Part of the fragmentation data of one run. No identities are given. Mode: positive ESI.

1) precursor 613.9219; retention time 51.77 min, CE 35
240.2176 23
335.9547 58
512.1359 56
540.1437 75
541.9882 59
550.2606 13
555.3409 56
567.3083 75
567.9162 18
595.2512 61
597.3190 82
599.8746 100

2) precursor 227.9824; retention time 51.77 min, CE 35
168.1110 2
169.0198 3
175.1078 7
182.0946 3
186.9438 100
191.2413 5
193.1750 2
200.1434 3
209.1127 13
210.0530 15
211.1120 13

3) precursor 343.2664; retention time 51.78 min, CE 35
255.1190 7
269.0936 3
297.3139 21
298.2222 6
302.1783 4
307.3081 4
316.0803 3
325.2696 100

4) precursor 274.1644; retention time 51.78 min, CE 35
150.1409 2
217.2036 2
229.0721 2
232.1702 4
238.2589 7
239.1032 28
257.1162 100

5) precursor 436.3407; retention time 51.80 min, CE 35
169.1566 2
174.8921 5
195.1412 3
196.9950 4
213.1590 5
235.2622 4
257.0293 2
265.1928 2
320.7889 3
366.1221 3
376.6945 2
390.3800 11
391.0915 100
391.8694 5
395.1581 7
399.6516 2
400.9765 2
418.3899 18

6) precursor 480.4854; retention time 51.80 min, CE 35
184.9917 17
230.7793 41
277.2176 11
287.1466 11
305.1356 13
338.1749 10
341.1671 14
359.4338 39
367.2024 14
382.9867 11
386.1409 9
393.2618 19
420.9035 21
423.4536 16
432.3936 14
434.1259 38
439.4039 23
445.0360 15
450.7908 10
462.2780 100
463.0618 23
463.6842 21

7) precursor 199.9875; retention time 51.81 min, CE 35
82.9590 4
96.9977 3
100.0495 2
111.0302 4
112.0200 2
135.1285 2
158.9305 100
182.0902 6
183.0520 3

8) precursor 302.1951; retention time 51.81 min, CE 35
101.0111 24
127.0268 10
168.8380 10
182.9619 5
185.0562 5
188.0539 5
220.9750 7
226.9732 29
239.0598 58
242.1109 11
252.9903 9
255.9941 20
256.9465 30
257.9607 10
261.1482 10
261.8448 6
267.0919 29
269.8343 5
271.1746 10
278.7832 9
284.2624 70
285.0887 100

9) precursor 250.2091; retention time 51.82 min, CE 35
101.9005 14
114.8842 14
115.8420 12
116.9788 14
119.1413 6
136.0953 26
153.1061 11
170.0138 12
174.1075 100
180.0831 9
193.0448 10
204.1174 25
206.0635 12
208.1100 24
208.9034 61
213.9427 8
215.2314 16
226.1830 5
232.0542 71
233.0743 55
234.1732 20
240.9350 10

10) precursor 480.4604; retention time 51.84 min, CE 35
145.1671 23
169.0783 21
177.1198 38
224.1641 22
254.2795 21
279.8277 27
304.1646 23
311.1651 41
350.7525 68
359.1285 22
391.1900 31
393.8501 62
397.2594 20
399.0605 58
403.1320 20
420.1670 45
421.2307 31
427.0545 24
443.7159 55
445.1324 29
462.1391 82
463.2279 100

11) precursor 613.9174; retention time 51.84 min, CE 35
294.2112 23
297.1349 51
384.2366 75
407.4968 43
432.9199 15
554.0855 100
558.8241 20
569.9964 99
576.0462 49
577.6391 29
591.8172 36
595.3836 46
596.0599 24

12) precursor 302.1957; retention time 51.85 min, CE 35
101.0071 18
122.9524 14
137.1104 10
148.1543 10
155.9158 10
168.8884 37
210.1464 11
212.9213 16
224.8900 18
226.1821 18
239.1009 43
242.7419 39
246.1655 33
256.2908 50
257.0493 77
257.8655 32
260.7607 100
263.1527 13
265.2250 11
266.1135 23
266.9557 41
271.2417 18

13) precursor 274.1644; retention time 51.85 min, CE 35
229.2605 3
233.0217 4
239.0615 28
256.9810 100

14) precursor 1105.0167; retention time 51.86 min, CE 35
952.2952 100

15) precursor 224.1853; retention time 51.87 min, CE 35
178.1014 3
182.8582 79
200.8255 4
207.0355 100
208.0817 14
209.9793 3

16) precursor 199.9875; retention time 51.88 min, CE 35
82.9979 2
97.9015 2
110.8833 4
111.9494 2
158.9449 100
182.0391 5

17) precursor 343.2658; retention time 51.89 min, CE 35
255.0846 2
297.3150 14
298.2691 7
301.7478 5
307.2275 4
325.1936 100

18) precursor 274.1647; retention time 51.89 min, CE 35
169.0280 3
211.1161 2
232.2744 3
239.0150 38
257.1089 100

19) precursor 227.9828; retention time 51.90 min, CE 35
95.0769 3
109.0851 3
168.7955 6
170.1077 6
182.9729 3
186.9747 100
191.1573 5
198.9849 3
209.1502 12
211.2370 5
218.9752 6

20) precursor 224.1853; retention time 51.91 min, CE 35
178.0118 3
179.9482 3
182.8365 81
200.8161 4
206.9795 100
208.0747 21

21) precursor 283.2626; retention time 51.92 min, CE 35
80.9218 5
94.8965 16
107.0143 5
108.9662 9
121.1316 8
122.9019 9
135.0989 14
137.0941 5
149.1697 11
151.0340 7
163.0500 7
177.0053 10
199.1113 4
205.1189 5
221.1161 4
223.1656 7
225.1694 11
237.2178 7
241.0675 11
247.2262 36
265.2412 100
267.0973 7

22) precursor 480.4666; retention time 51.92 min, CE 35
165.1570 20
210.0695 12
223.2823 22
251.1867 16
257.3158 11
295.2153 30
308.0676 9
341.3696 19
343.2685 16
349.2154 14
351.1564 12
361.9468 19
363.2597 27
391.8328 12
394.2185 21
397.3977 17
417.1686 24
423.0250 9
435.9502 19
444.3044 12
462.3149 100
463.2680 23

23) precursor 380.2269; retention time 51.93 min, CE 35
123.0495 9
135.1734 6
146.1312 5
164.1627 5
164.8438 11
175.9658 5
250.8128 17
281.9284 15
293.1495 5
295.8690 12
297.1940 16
314.0115 4
316.1153 8
323.0727 10
333.7901 9
335.1075 6
336.1699 17
337.3255 5
339.1520 8
346.7159 5
362.0770 100
363.1967 46

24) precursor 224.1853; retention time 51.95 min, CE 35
178.1085 3
182.9373 93
200.8443 7
206.1164 7
207.0728 100
208.1419 20
210.0409 2

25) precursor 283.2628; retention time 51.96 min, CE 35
94.9466 19
97.0320 5
107.0534 6
109.0064 9
111.0379 6
121.0419 9
122.9603 7
135.1132 16
149.0171 14
151.1021 4
154.9862 5
165.1221 4
177.1590 11
191.1367 6
209.0661 4
213.1210 5
223.1477 8
225.1642 9
237.0251 6
247.2321 49
265.2123 100
267.0192 9

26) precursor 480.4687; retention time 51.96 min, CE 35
171.0412 12
212.1319 12
271.0150 8
278.9666 10
334.2746 7
335.3033 7
379.4510 11
420.2382 18
423.2578 30
426.1958 7
427.3956 8
434.2030 33
435.0018 42
435.9429 10
437.4969 29
438.9153 21
444.3074 19
445.1111 50
448.7007 20
450.9749 8
462.3454 81
463.0337 100

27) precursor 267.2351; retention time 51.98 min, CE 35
109.1281 9
123.0406 24
135.0359 7
139.0894 7
150.9715 9
169.0846 8
179.0289 12
184.9631 8
191.1589 6
193.1121 11
203.2256 9
209.0905 21
210.9787 13
225.1505 6
226.0804 6
231.0586 19
235.0878 13
239.1960 11
249.0984 100
250.1199 21
251.0103 14
252.0403 6

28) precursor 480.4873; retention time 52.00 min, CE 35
152.8609 8
160.9231 37
180.8596 9
197.7813 8
200.9909 16
250.1925 10
268.8119 10
352.4353 9
359.1832 10
361.2669 12
377.3670 8
400.3183 11
421.2312 13
423.2834 16
434.2038 36
436.2081 12
447.2244 15
454.3985 13
459.4624 11
462.2211 100
462.9386 13
468.7440 9

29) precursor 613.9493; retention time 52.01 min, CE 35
324.2209 17
341.0269 100
357.0143 59
413.2601 15
447.9977 25
454.2412 28
479.2687 18
483.3338 25
510.1994 39
558.9712 14
577.4165 15
585.7842 27
595.9441 48

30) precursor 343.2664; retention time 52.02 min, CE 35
297.1925 6
307.2854 5
325.2214 100

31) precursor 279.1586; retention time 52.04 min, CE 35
95.0850 2
109.1267 2
133.0792 3
136.9590 2
139.0831 2
147.1444 5
148.9806 37
159.1360 2
167.1334 4
173.1872 3
191.1049 4
193.0782 5
200.9796 3
204.8990 100
221.1719 11
233.1016 8
237.2361 7
243.1125 7
246.7863 2
251.1632 8
261.2242 19
263.0935 3

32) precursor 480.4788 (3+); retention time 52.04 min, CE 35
159.1441 32
279.1372 23
292.7503 40
296.0471 38
309.2853 56
327.1627 26
346.2592 100
354.7242 23
379.0463 33
398.7346 42
400.4087 23
407.0315 38
421.7262 25
424.7282 81
433.8962 92
434.7896 40
436.3342 67
438.0944 27
439.1281 37
448.1313 23
461.9866 98
463.3033 73

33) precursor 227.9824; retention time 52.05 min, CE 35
168.9705 6
175.1865 4
186.9171 100
191.1540 3
192.2238 3
193.1217 4
209.1499 7
210.0841 11
211.0135 5

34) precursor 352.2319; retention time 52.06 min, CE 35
100.9201 3
111.0034 3
113.0156 7
124.9406 3
137.0009 4
138.9898 3
178.9865 9
179.9500 5
201.1154 3
201.8339 4
205.2211 3
239.1638 8
254.8622 3
270.9644 3
288.7577 37
292.2169 10
294.2007 3
303.0211 3
311.2263 7
324.0471 4
334.1952 100
335.1503 24

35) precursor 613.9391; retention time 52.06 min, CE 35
265.3018 40
268.8066 82
356.0457 100
376.2827 20
381.4481 97
477.3392 14
479.5726 81
490.0942 47
502.3620 24
510.8025 64
532.0546 26
536.2402 31
552.6456 15
555.1716 58
568.1152 48
575.9042 30
593.8962 48
595.2720 60
596.5864 41
597.3102 54

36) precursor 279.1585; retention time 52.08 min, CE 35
94.9211 7
111.0532 3
135.0166 3
145.0528 4
149.0699 39
166.9886 5
180.9759 3
187.1968 3
204.9913 100
219.2533 3
221.1104 13
222.9616 3
233.1421 8
235.1920 5
237.0953 2
238.0903 4
243.1619 4
251.0865 3
261.2310 31
262.0576 4
262.9868 4
264.0904 3

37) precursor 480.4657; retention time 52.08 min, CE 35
166.9460 8
234.1374 14
345.0840 9
355.9603 11
364.3181 6
378.9748 12
379.7567 10
382.3676 13
393.2687 37
398.0818 11
399.0841 12
416.7964 16
423.3959 10
432.7556 10
439.3044 20
444.9792 8
449.2640 10
462.4051 83
463.3017 100
469.0881 37
471.9341 22
478.1920 37

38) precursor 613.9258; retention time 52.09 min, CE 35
310.9926 76
359.1066 33
366.9822 78
373.1370 33
397.0165 26
506.8337 52
563.2786 24
575.2159 35
577.4859 26
596.1622 100
604.8584 84

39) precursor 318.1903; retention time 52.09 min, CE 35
101.0245 6
110.9240 8
121.0589 7
122.9227 10
155.0854 8
156.8905 15
159.1393 15
168.1200 7
175.9759 9
202.2568 17
215.0729 6
237.2394 10
254.9718 34
257.2104 22
259.0802 7
270.2686 22
273.0359 15
275.0212 11
282.1118 11
283.0662 72
294.0945 6
301.2323 100

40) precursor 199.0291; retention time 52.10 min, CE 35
68.9599 52
71.0032 19
79.0318 26
80.9317 54
83.0011 90
86.0326 20
93.0480 37
95.0431 46
97.0632 100
100.0674 28
107.0694 63
109.0021 17
110.9686 62
113.9603 32
121.1147 52
125.0548 20
128.1136 24
135.0870 17
158.0541 69
163.0014 28
180.1810 20
181.1106 51

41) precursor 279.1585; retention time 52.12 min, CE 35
94.9361 2
132.8412 2
148.9314 38
167.0412 6
191.0672 13
192.9848 3
202.1749 3
205.0121 100
221.1765 16
222.9931 5
233.0642 9
238.0096 2
242.9991 6
261.1315 21
262.0908 2
263.0290 4

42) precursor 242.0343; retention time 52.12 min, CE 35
80.9454 9
95.0488 10
96.8945 11
97.9836 8
101.0329 11
109.0190 12
110.9608 8
117.0531 8
122.1570 7
123.1569 12
149.1090 10
153.0780 7
170.9917 10
171.9717 9
196.2424 21
200.8887 81
205.0964 12
206.0358 12
223.2625 100
224.2070 91
225.1185 72
233.1594 31

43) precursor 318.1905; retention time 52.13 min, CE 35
97.0263 5
116.0634 4
134.9730 5
136.9375 5
169.0754 5
193.1912 4
202.0966 9
237.1072 8
239.8436 5
242.8775 4
255.0780 35
258.3028 5
260.2325 8
262.3069 18
268.7958 3
272.8806 17
274.6939 6
276.9580 8
283.1941 36
286.9647 8
300.1716 100
301.0479 56

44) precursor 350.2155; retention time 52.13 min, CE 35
109.0520 11
122.9600 10
125.1395 11
175.0646 11
195.1175 9
209.9425 16
227.0707 16
246.3103 13
251.0676 14
268.0187 9
268.9591 9
275.8428 11
288.2497 11
290.2055 15
291.0742 13
292.0195 19
304.3287 14
315.1120 30
331.3676 15
332.2268 100
333.0522 48
339.1394 18

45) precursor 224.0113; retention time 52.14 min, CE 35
152.0178 5
153.0614 12
165.0052 6
178.0613 3
182.9033 100
200.8088 7
206.9935 52
208.0943 27

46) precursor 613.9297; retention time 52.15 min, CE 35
235.0883 10
267.1227 5
270.9590 12
314.8704 16
335.0840 10
372.3200 13
391.4528 19
428.2190 9
493.2285 13
523.4445 22
564.9702 23
570.1531 36
572.9378 7
593.5222 26
596.2318 100

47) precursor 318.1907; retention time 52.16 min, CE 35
109.1395 4
110.9244 4
122.8404 3
137.1234 5
153.9720 6
159.0842 3
181.0590 3
199.1428 4
221.8385 4
255.1510 10
257.1181 4
259.1593 4
261.2318 5
265.0979 8
271.9946 14
272.8666 12
276.8317 11
283.2526 24
286.9366 11
297.0388 4
300.2480 100
301.1492 62

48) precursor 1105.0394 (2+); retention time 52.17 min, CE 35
1087.0806 100

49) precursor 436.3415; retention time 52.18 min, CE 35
145.1177 4
146.9395 2
149.0787 7
150.8838 2
152.8474 2
213.1778 2
243.0836 2
278.0544 2
327.2181 4
330.2096 3
354.2694 6
355.4131 4
373.0539 11
391.0283 100
400.6747 4
405.9664 2
409.2405 3
418.1846 8
419.2316 14

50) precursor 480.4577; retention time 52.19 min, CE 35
159.0816 12
166.1749 8
177.0412 5
272.8680 6
300.1223 9
311.2723 11
322.1161 11
331.2578 34
334.8383 7
337.1631 15
348.3639 8
379.9056 8
420.0371 14
423.2064 6
428.2962 9
430.9709 11
435.2401 16
436.8801 8
439.8880 5
445.3427 6
462.0042 41
462.9687 100

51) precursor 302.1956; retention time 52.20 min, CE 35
101.0763 24
168.9656 25
179.0697 7
181.1329 8
182.9097 6
225.1272 17
226.1583 12
226.9490 32
235.1378 8
238.9582 27
253.3161 13
256.1475 16
257.1471 70
258.2290 22
260.9124 30
265.8444 8
267.0272 48
271.2052 7
278.7774 12
284.2238 69
284.9753 100
292.8734 7

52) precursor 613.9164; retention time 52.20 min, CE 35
255.1900 16
296.9919 50
341.2661 42
356.1685 67
357.9608 11
426.7241 60
431.1766 57
483.4391 32
492.9587 100
538.5659 35
551.0114 14
553.1915 19
555.6177 24
568.0145 65
571.2350 36
577.8548 27
579.2894 57
595.3004 64
596.1859 91
604.6512 67

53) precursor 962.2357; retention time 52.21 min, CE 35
915.7553 100
916.7254 97

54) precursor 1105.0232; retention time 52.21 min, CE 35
906.0222 100
1087.8519 81

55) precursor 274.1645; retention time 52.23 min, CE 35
239.0340 23
257.0230 100

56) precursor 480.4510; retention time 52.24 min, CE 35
167.0784 10
193.2250 9
209.1214 5
222.2619 10
267.1282 16
270.0131 5
272.1973 4
305.3602 8
306.0970 4
330.9031 6
349.3774 8
352.3122 5
396.1560 6
399.2043 5
416.9452 5
421.4424 10
423.3055 6
436.8229 7
439.2168 22
439.8255 7
462.4250 100
463.3916 11

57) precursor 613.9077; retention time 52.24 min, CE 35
180.9418 45
313.3186 82
353.1602 75
355.9924 75
357.0043 65
358.1613 34
385.1306 31
470.3673 29
472.1071 36
496.2932 56
511.4495 29
551.2779 45
553.5748 99
566.4311 46
568.0452 100
590.4892 24
596.2121 89
597.4464 89

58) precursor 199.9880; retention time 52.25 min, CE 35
69.0309 3
70.0112 2
83.0227 2
83.9374 2
96.0404 2
158.8740 100
181.2239 3
182.1314 7
183.0571 3

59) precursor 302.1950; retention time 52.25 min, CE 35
98.0831 3
101.1124 10
123.0173 7
132.1180 3
169.0553 5
184.9645 4
186.9391 4
210.8745 6
218.0452 4
220.7997 4
225.2218 8
239.0231 25
256.2562 15
257.0472 19
257.9647 11
260.7734 55
267.1414 38
270.1465 5
270.9286 7
284.0445 61
284.9364 100
289.8909 8

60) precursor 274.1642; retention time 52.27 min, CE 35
232.9000 2
239.0067 22
257.0854 100

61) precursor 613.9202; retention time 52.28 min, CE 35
266.9256 37
407.0504 16
466.3414 42
481.3255 49
511.1964 100
543.0657 31
578.5550 32
595.0212 17
598.1400 34

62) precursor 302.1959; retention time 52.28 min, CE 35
140.8239 5
169.1060 7
175.1101 10
180.8976 8
203.0341 8
212.9896 9
226.9030 24
235.2657 6
239.0625 14
241.0608 5
244.0584 11
252.9064 10
256.1038 11
257.1400 31
259.0141 5
260.9389 66
267.0110 42
270.1347 7
274.1069 8
278.7983 5
284.1971 100
284.9690 87

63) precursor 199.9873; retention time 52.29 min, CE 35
122.0713 2
158.9395 100
181.1618 5
182.1737 3

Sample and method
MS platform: LTQ-FT (Thermo Fisher Scientific)
Run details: blank injection
Data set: LC-MS analysis of parsley
Accession: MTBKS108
